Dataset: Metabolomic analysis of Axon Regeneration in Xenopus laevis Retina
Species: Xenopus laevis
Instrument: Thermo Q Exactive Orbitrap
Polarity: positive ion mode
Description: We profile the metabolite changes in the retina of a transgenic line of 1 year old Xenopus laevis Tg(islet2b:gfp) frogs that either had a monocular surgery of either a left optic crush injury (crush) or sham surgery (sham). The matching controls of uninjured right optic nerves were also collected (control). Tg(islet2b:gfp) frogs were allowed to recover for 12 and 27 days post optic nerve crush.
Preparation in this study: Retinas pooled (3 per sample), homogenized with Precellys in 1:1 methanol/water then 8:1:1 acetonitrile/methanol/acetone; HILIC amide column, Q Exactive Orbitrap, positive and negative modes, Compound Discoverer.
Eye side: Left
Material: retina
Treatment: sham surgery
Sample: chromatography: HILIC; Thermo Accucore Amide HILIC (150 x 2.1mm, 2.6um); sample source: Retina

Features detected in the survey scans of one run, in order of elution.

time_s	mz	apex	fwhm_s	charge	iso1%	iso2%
137	155.144	2.0e5	4	-	-	-
137	308.242	2.0e5	5	-	-	-
137	288.289	2.0e5	5	-	-	-
137	254.284	2.0e5	5	-	-	-
137	398.240	2.0e5	5	-	-	-
137	144.138	1.9e5	5	-	-	-
137	432.237	1.9e5	4	-	-	-
137	673.339	1.9e5	4	-	-	-
137	170.155	1.9e5	5	-	-	-
137	150.127	1.9e5	4	-	-	-
137	117.102	1.9e5	4	-	-	-
137	328.141	1.9e5	4	-	-	-
137	752.514	1.9e5	6	1	49	-
137	405.052	1.9e5	4	-	-	-
137	591.385	1.9e5	4	-	-	-
137	272.294	1.8e5	6	-	-	-
137	320.294	1.8e5	5	-	-	-
137	487.359	1.8e5	4	-	-	-
137	313.198	1.8e5	4	-	-	-
137	302.283	1.8e5	5	-	-	-
137	453.166	1.8e5	5	-	-	-
137	449.286	1.8e5	4	-	-	-
137	330.311	1.8e5	6	-	-	-
137	183.149	1.8e5	4	-	-	-
137	104.096	1.8e5	6	-	-	-
137	244.190	1.7e5	4	-	-	-
137	203.175	1.7e5	6	-	-	-
137	106.065	1.7e5	9	-	-	-
137	326.377	1.7e5	4	-	-	-
137	669.417	1.7e5	4	1	29	-
137	459.328	1.7e5	4	-	-	-
137	106.086	1.7e5	4	-	-	-
137	119.086	1.7e5	4	-	-	-
137	312.362	1.7e5	4	-	-	-
137	179.063	1.7e5	5	-	-	-
137	228.195	1.6e5	4	-	-	-
137	498.399	1.6e5	4	-	-	-
137	479.095	1.6e5	4	-	-	-
137	215.125	1.6e5	5	-	-	-
137	444.330	1.6e5	4	-	-	-
